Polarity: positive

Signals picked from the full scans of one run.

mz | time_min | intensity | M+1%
263.947 | 1.36 | 1.7e1 | -
247.037 | 1.41 | 2.6e1 | -
314.966 | 1.41 | 1.7e1 | -
104.057 | 1.43 | 4.6e1 | -
157.010 | 1.43 | 3.0e1 | -
158.962 | 1.43 | 2.2e1 | -
308.075 | 1.44 | 1.6e1 | -
263.951 | 1.45 | 2.5e1 | -
118.090 | 1.45 | 2.2e1 | -
143.035 | 1.48 | 8.3e1 | -
222.055 | 1.48 | 5.9e1 | -
187.022 | 1.48 | 1.9e1 | -
141.019 | 1.49 | 8.6e1 | -
449.942 | 1.49 | 8.2e1 | -
125.026 | 1.49 | 6.3e1 | -
405.958 | 1.49 | 5.6e1 | -
148.063 | 1.49 | 2.6e1 | -
247.124 | 1.50 | 5.1e1 | -
452.966 | 1.50 | 3.8e1 | -
148.059 | 1.50 | 3.6e1 | -
157.011 | 1.51 | 7.2e1 | -
147.029 | 1.51 | 5.7e1 | -
683.861 | 1.51 | 2.0e1 | -
440.954 | 1.51 | 9.0e1 | -
442.947 | 1.51 | 3.8e1 | -
391.961 | 1.51 | 3.6e1 | -
314.965 | 1.51 | 1.8e1 | -
230.984 | 1.52 | 8.5e1 | -
406.121 | 1.52 | 4.4e1 | -
248.021 | 1.52 | 3.6e1 | -
589.027 | 1.52 | 2.6e1 | -
263.945 | 1.52 | 2.6e1 | -
682.858 | 1.52 | 2.2e1 | -
348.058 | 1.53 | 3.6e1 | -
201.953 | 1.54 | 2.3e1 | -
229.145 | 1.55 | 5.3e1 | -
335.928 | 1.55 | 2.8e1 | -
130.051 | 1.56 | 4.8e1 | -
148.057 | 1.56 | 1.7e1 | -
346.105 | 1.57 | 1.7e1 | -
153.044 | 1.58 | 1.7e1 | -
256.123 | 1.60 | 3.8e1 | -
643.114 | 1.61 | 1.6e1 | 52
229.143 | 1.62 | 2.1e1 | -
128.956 | 1.62 | 1.8e1 | -
228.964 | 1.63 | 3.9e1 | -
170.080 | 1.64 | 2.5e1 | -
158.963 | 1.66 | 3.9e1 | -
524.152 | 1.67 | 1.7e1 | -
643.130 | 1.70 | 2.7e1 | -
130.970 | 1.70 | 2.2e1 | -
141.961 | 1.72 | 5.9e1 | -
113.967 | 1.73 | 3.3e1 | -
139.006 | 1.73 | 1.9e1 | -
186.957 | 1.74 | 1.6e1 | -
121.066 | 1.75 | 2.6e1 | -
121.070 | 1.76 | 1.9e1 | -
158.964 | 1.77 | 3.7e1 | -
128.952 | 1.77 | 2.5e1 | -
124.054 | 1.77 | 2.4e1 | -
141.960 | 1.78 | 5.1e1 | -
166.060 | 1.78 | 3.5e1 | -
130.052 | 1.80 | 8.1e1 | -
323.572 | 1.80 | 3.0e1 | -
337.072 | 1.81 | 2.2e1 | -
113.037 | 1.84 | 7.7e1 | -
205.034 | 1.84 | 2.5e1 | -
229.149 | 1.85 | 9.1e1 | -
275.003 | 1.86 | 3.6e1 | -
217.947 | 1.86 | 2.5e1 | -
148.052 | 1.86 | 1.7e1 | -
119.052 | 1.87 | 5.1e1 | -
409.060 | 1.87 | 2.4e1 | -
147.044 | 1.88 | 8.6e1 | -
289.959 | 1.88 | 8.5e1 | -
355.053 | 1.88 | 8.5e1 | -
152.059 | 1.88 | 6.6e1 | -
298.551 | 1.88 | 4.3e1 | -
213.973 | 1.88 | 3.7e1 | -
241.147 | 1.89 | 6.2e1 | -
485.084 | 1.89 | 4.4e1 | -
219.128 | 1.89 | 3.2e1 | -
247.116 | 1.90 | 4.3e1 | -
290.123 | 1.90 | 1.8e1 | -
213.119 | 1.90 | 1.6e1 | -
189.122 | 1.91 | 4.2e1 | -
159.028 | 1.91 | 2.3e1 | -
169.014 | 1.92 | 3.4e1 | -
169.010 | 1.93 | 3.3e1 | -
130.973 | 1.93 | 2.7e1 | -
260.152 | 1.97 | 4.7e1 | -
121.071 | 1.98 | 2.4e1 | -
158.000 | 1.99 | 1.6e1 | -
141.959 | 2.00 | 4.7e1 | -
158.962 | 2.00 | 3.8e1 | -
702.071 | 2.00 | 1.8e1 | -
780.250 | 2.02 | 6.6e1 | 35
233.138 | 2.02 | 5.0e1 | -
288.189 | 2.03 | 2.9e1 | -
116.078 | 2.03 | 2.8e1 | -
258.133 | 2.04 | 3.4e1 | -
193.122 | 2.04 | 1.9e1 | -
133.106 | 2.05 | 8.8e1 | -
239.095 | 2.08 | 2.7e1 | -
229.147 | 2.09 | 5.5e1 | -
260.146 | 2.09 | 2.2e1 | -
261.135 | 2.10 | 6.1e1 | -
347.104 | 2.10 | 3.4e1 | -
136.071 | 2.10 | 1.8e1 | -
375.167 | 2.10 | 1.5e1 | -
158.961 | 2.11 | 7.2e1 | -
246.135 | 2.11 | 3.0e1 | -
141.961 | 2.12 | 4.3e1 | -
184.055 | 2.12 | 4.1e1 | -
335.141 | 2.12 | 2.4e1 | -
171.026 | 2.13 | 2.8e1 | -
464.050 | 2.15 | 3.7e1 | -
230.146 | 2.16 | 3.3e1 | -
478.077 | 2.17 | 7.3e1 | -
186.958 | 2.17 | 1.8e1 | -
333.159 | 2.17 | 1.7e1 | -
481.075 | 2.18 | 5.3e1 | -
568.093 | 2.20 | 6.3e1 | -
299.060 | 2.23 | 1.6e1 | -
358.188 | 2.26 | 1.6e1 | -
203.133 | 2.27 | 8.4e1 | -
489.217 | 2.27 | 6.0e1 | -
296.112 | 2.28 | 3.0e1 | 30
323.051 | 2.28 | 1.5e1 | -
158.963 | 2.29 | 6.3e1 | -
128.954 | 2.29 | 3.6e1 | -
356.000 | 2.29 | 2.5e1 | -
166.089 | 2.29 | 1.6e1 | -
130.968 | 2.32 | 4.1e1 | -
189.116 | 2.33 | 5.5e1 | -
388.196 | 2.33 | 4.9e1 | -
158.960 | 2.33 | 7.3e1 | -
179.050 | 2.35 | 3.7e1 | -
111.022 | 2.36 | 1.7e1 | -
314.176 | 2.37 | 3.2e1 | -
162.020 | 2.37 | 2.0e1 | -
120.080 | 2.39 | 1.8e1 | -
217.147 | 2.39 | 8.4e1 | -
113.967 | 2.41 | 5.5e1 | -
328.178 | 2.42 | 4.0e1 | -
305.109 | 2.43 | 4.3e1 | -
121.093 | 2.43 | 1.6e1 | -
128.956 | 2.44 | 4.2e1 | -
389.180 | 2.44 | 2.2e1 | -
114.971 | 2.45 | 1.6e1 | -
158.962 | 2.48 | 7.8e1 | -
116.073 | 2.49 | 1.7e1 | -
454.148 | 2.49 | 2.2e1 | -
279.088 | 2.51 | 5.8e1 | -
215.130 | 2.51 | 2.1e1 | -
452.147 | 2.55 | 5.5e1 | -
103.058 | 2.55 | 5.1e1 | -
149.059 | 2.55 | 5.0e1 | -
434.138 | 2.55 | 6.1e1 | -
107.052 | 2.55 | 3.4e1 | -
137.062 | 2.58 | 3.4e1 | -
379.140 | 2.58 | 3.2e1 | -
745.311 | 2.59 | 4.5e1 | -
311.106 | 2.60 | 6.3e1 | -
141.959 | 2.60 | 4.3e1 | -
128.954 | 2.60 | 3.9e1 | -
281.090 | 2.62 | 2.3e1 | -
111.020 | 2.63 | 1.6e1 | -
369.980 | 2.64 | 4.7e1 | -
158.005 | 2.64 | 2.6e1 | -
385.102 | 2.65 | 3.7e1 | -
203.136 | 2.66 | 8.6e1 | -
249.119 | 2.66 | 4.8e1 | -
186.953 | 2.66 | 2.5e1 | -
157.130 | 2.66 | 2.2e1 | -
282.144 | 2.66 | 1.5e1 | -
141.960 | 2.68 | 5.6e1 | -
242.091 | 2.70 | 8.5e1 | -
233.142 | 2.70 | 3.2e1 | -
184.099 | 2.70 | 2.5e1 | -
376.150 | 2.70 | 1.8e1 | -
202.103 | 2.71 | 8.1e1 | -
422.132 | 2.71 | 8.0e1 | -
304.174 | 2.71 | 3.0e1 | -
314.045 | 2.71 | 2.0e1 | -
290.160 | 2.72 | 2.9e1 | -
360.192 | 2.73 | 2.3e1 | -
505.168 | 2.73 | 2.1e1 | -
279.122 | 2.75 | 5.1e1 | -
159.027 | 2.77 | 5.0e1 | -
158.000 | 2.78 | 2.8e1 | -
158.078 | 2.78 | 1.7e1 | -
516.202 | 2.79 | 2.1e1 | 42
422.132 | 2.81 | 4.3e1 | -
111.023 | 2.82 | 1.8e1 | -
259.031 | 2.84 | 7.3e1 | -
159.028 | 2.84 | 4.9e1 | -
254.081 | 2.84 | 2.4e1 | -
132.106 | 2.86 | 3.3e1 | -
816.314 | 2.87 | 1.8e1 | -
189.124 | 2.88 | 4.5e1 | -
231.163 | 2.89 | 7.7e1 | -
470.117 | 2.90 | 1.6e1 | -
476.157 | 2.92 | 5.0e1 | -
243.125 | 2.93 | 9.0e1 | -
350.045 | 2.93 | 3.2e1 | -
330.189 | 2.93 | 1.6e1 | -
135.103 | 2.93 | 3.6e1 | -
111.024 | 2.93 | 2.0e1 | -
128.953 | 2.96 | 4.1e1 | -
130.969 | 2.98 | 4.8e1 | -
158.963 | 2.99 | 7.5e1 | -
229.146 | 2.99 | 5.0e1 | -
141.964 | 2.99 | 3.7e1 | -
320.163 | 2.99 | 2.0e1 | -
113.970 | 3.00 | 5.3e1 | -
128.955 | 3.02 | 4.2e1 | -
700.100 | 3.05 | 4.8e1 | -
151.994 | 3.06 | 2.1e1 | -
757.109 | 3.08 | 2.6e1 | -
259.029 | 3.08 | 2.4e1 | -
253.110 | 3.09 | 8.9e1 | -
113.967 | 3.10 | 5.0e1 | -
116.074 | 3.10 | 2.2e1 | -
700.098 | 3.15 | 4.1e1 | -
141.961 | 3.15 | 3.6e1 | -
206.098 | 3.19 | 7.2e1 | -
146.060 | 3.19 | 5.4e1 | -
209.088 | 3.19 | 2.2e1 | -
303.132 | 3.20 | 2.6e1 | -
190.076 | 3.21 | 3.3e1 | -
207.061 | 3.21 | 3.3e1 | -
411.074 | 3.21 | 3.2e1 | -
484.012 | 3.22 | 3.3e1 | -
295.153 | 3.23 | 3.9e1 | -
599.110 | 3.24 | 5.6e1 | -
115.076 | 3.25 | 4.2e1 | -
563.207 | 3.26 | 2.6e1 | -
743.138 | 3.27 | 3.5e1 | -
113.966 | 3.28 | 6.2e1 | -
420.120 | 3.29 | 8.6e1 | -
332.172 | 3.29 | 2.9e1 | -
277.107 | 3.31 | 4.4e1 | -
295.113 | 3.31 | 2.4e1 | -
158.961 | 3.32 | 8.3e1 | 10
283.163 | 3.33 | 1.8e1 | -
261.136 | 3.34 | 7.2e1 | -
209.151 | 3.35 | 4.8e1 | -
234.128 | 3.35 | 1.6e1 | -
731.111 | 3.36 | 3.8e1 | -
581.107 | 3.36 | 3.3e1 | -
145.084 | 3.37 | 2.1e1 | -
111.026 | 3.38 | 2.2e1 | -
334.024 | 3.38 | 1.6e1 | -
599.114 | 3.39 | 7.7e1 | -
743.149 | 3.39 | 2.5e1 | -
141.965 | 3.40 | 3.7e1 | -
158.003 | 3.40 | 3.7e1 | -
571.218 | 3.40 | 1.8e1 | -
551.878 | 3.41 | 4.5e1 | 114
102.017 | 3.41 | 1.5e1 | -
130.970 | 3.42 | 4.9e1 | -
147.045 | 3.42 | 4.0e1 | -
113.968 | 3.44 | 5.7e1 | -
694.027 | 3.47 | 3.8e1 | -
186.952 | 3.48 | 2.0e1 | -
262.100 | 3.48 | 7.1e1 | -
583.121 | 3.49 | 5.5e1 | -
162.023 | 3.49 | 3.4e1 | -
130.013 | 3.50 | 1.6e1 | -
529.967 | 3.54 | 2.1e1 | -
457.086 | 3.54 | 7.9e1 | -
262.102 | 3.56 | 4.6e1 | -
162.020 | 3.56 | 3.1e1 | -
436.147 | 3.56 | 2.8e1 | -
102.020 | 3.56 | 1.5e1 | -
186.953 | 3.57 | 2.7e1 | -
130.969 | 3.58 | 4.0e1 | -
293.101 | 3.59 | 6.7e1 | -
295.111 | 3.59 | 6.2e1 | -
609.068 | 3.59 | 3.2e1 | -
583.781 | 3.60 | 6.5e1 | -
583.335 | 3.60 | 5.7e1 | -
1795.176 | 3.60 | 4.9e1 | -
680.022 | 3.60 | 4.2e1 | -
1185.138 | 3.60 | 4.2e1 | -
607.063 | 3.60 | 1.8e1 | -
607.559 | 3.61 | 7.8e1 | -
603.088 | 3.61 | 6.2e1 | -
614.088 | 3.61 | 5.6e1 | -
461.079 | 3.61 | 1.8e1 | -
619.057 | 3.62 | 2.7e1 | -
595.075 | 3.62 | 2.3e1 | -
727.156 | 3.65 | 6.2e1 | -
111.023 | 3.69 | 2.6e1 | -
773.150 | 3.70 | 9.1e1 | 45
128.951 | 3.70 | 3.3e1 | -
141.957 | 3.70 | 3.1e1 | -
401.139 | 3.71 | 7.9e1 | -
263.133 | 3.71 | 3.3e1 | -
255.114 | 3.71 | 2.8e1 | -
437.177 | 3.72 | 7.3e1 | -
438.173 | 3.72 | 2.1e1 | -
743.148 | 3.73 | 6.9e1 | -
948.716 | 3.73 | 2.6e1 | -
727.142 | 3.75 | 4.8e1 | -
186.952 | 3.75 | 2.6e1 | -
637.090 | 3.75 | 2.5e1 | -
245.178 | 3.77 | 4.1e1 | -
266.143 | 3.77 | 2.2e1 | -
406.143 | 3.79 | 4.7e1 | -
680.010 | 3.80 | 5.6e1 | -
128.953 | 3.80 | 2.6e1 | -
607.557 | 3.81 | 7.0e1 | -
681.020 | 3.81 | 6.2e1 | -
582.513 | 3.81 | 4.2e1 | -
609.061 | 3.81 | 3.6e1 | -
1795.179 | 3.81 | 3.5e1 | -
724.009 | 3.81 | 2.4e1 | -
629.086 | 3.81 | 2.0e1 | -
339.533 | 3.81 | 1.5e1 | -
597.106 | 3.81 | 6.3e1 | 37
351.145 | 3.84 | 3.7e1 | -
585.115 | 3.85 | 6.5e1 | -
410.159 | 3.85 | 4.5e1 | -
608.057 | 3.86 | 9.2e1 | -
564.106 | 3.86 | 9.0e1 | -
1216.111 | 3.86 | 4.6e1 | -
1217.099 | 3.86 | 4.2e1 | -
619.057 | 3.86 | 3.6e1 | -
636.026 | 3.86 | 3.1e1 | -
461.079 | 3.86 | 2.4e1 | -
634.013 | 3.86 | 6.4e1 | -
1199.131 | 3.86 | 4.6e1 | -
599.573 | 3.86 | 2.8e1 | -
111.024 | 3.86 | 2.1e1 | -
407.164 | 3.86 | 1.6e1 | -
1726.265 | 3.87 | 8.8e1 | -
600.065 | 3.87 | 4.1e1 | -
618.025 | 3.88 | 4.5e1 | -
637.090 | 3.88 | 1.8e1 | -
1693.290 | 3.89 | 4.9e1 | -
1131.189 | 3.89 | 3.4e1 | -
548.101 | 3.90 | 7.0e1 | -
592.070 | 3.90 | 4.3e1 | -
1175.192 | 3.91 | 4.6e1 | -
209.147 | 3.92 | 7.5e1 | -
385.107 | 3.92 | 7.0e1 | -
644.095 | 3.92 | 5.0e1 | -
1277.131 | 3.92 | 4.9e1 | -
633.095 | 3.93 | 8.7e1 | -
447.063 | 3.93 | 5.2e1 | -
649.063 | 3.93 | 3.5e1 | -
630.078 | 3.93 | 1.9e1 | -
787.141 | 3.95 | 5.6e1 | -
111.021 | 3.96 | 2.3e1 | -
640.231 | 3.97 | 7.5e1 | 25
365.121 | 3.97 | 4.2e1 | -
141.961 | 3.97 | 3.4e1 | -
177.053 | 3.97 | 2.5e1 | -
158.962 | 3.98 | 7.8e1 | 10
291.163 | 3.98 | 7.4e1 | -
158.002 | 3.98 | 3.0e1 | -
113.969 | 3.99 | 6.0e1 | -
186.955 | 3.99 | 2.5e1 | -
583.107 | 4.00 | 2.8e1 | -
102.016 | 4.01 | 1.9e1 | -
640.237 | 4.02 | 2.0e1 | -
272.105 | 4.03 | 6.3e1 | -
128.954 | 4.03 | 4.2e1 | -
130.969 | 4.03 | 4.0e1 | -
660.750 | 4.03 | 5.0e1 | -
452.198 | 4.04 | 5.2e1 | -
416.203 | 4.04 | 2.0e1 | -
130.006 | 4.04 | 1.7e1 | -
1182.117 | 4.05 | 4.9e1 | -
1129.202 | 4.06 | 7.7e1 | -
618.021 | 4.06 | 5.9e1 | -
619.028 | 4.06 | 4.5e1 | -
603.064 | 4.06 | 3.6e1 | -
957.049 | 4.07 | 2.6e1 | -
591.561 | 4.07 | 2.6e1 | -
434.000 | 4.08 | 2.0e1 | -
304.150 | 4.09 | 4.0e1 | -
141.959 | 4.10 | 2.4e1 | -
581.111 | 4.11 | 4.1e1 | -
401.139 | 4.12 | 3.0e1 | -
111.022 | 4.12 | 2.3e1 | -
169.046 | 4.13 | 2.6e1 | -
1066.079 | 4.14 | 2.7e1 | -
691.260 | 4.14 | 2.7e1 | -
618.023 | 4.15 | 7.8e1 | -
619.022 | 4.15 | 6.5e1 | -
593.079 | 4.15 | 5.2e1 | -
610.212 | 4.16 | 9.0e1 | -
592.070 | 4.16 | 7.2e1 | 55
1747.216 | 4.16 | 6.4e1 | 75
664.014 | 4.16 | 5.2e1 | -
1153.170 | 4.16 | 4.8e1 | -
1152.181 | 4.16 | 4.7e1 | -
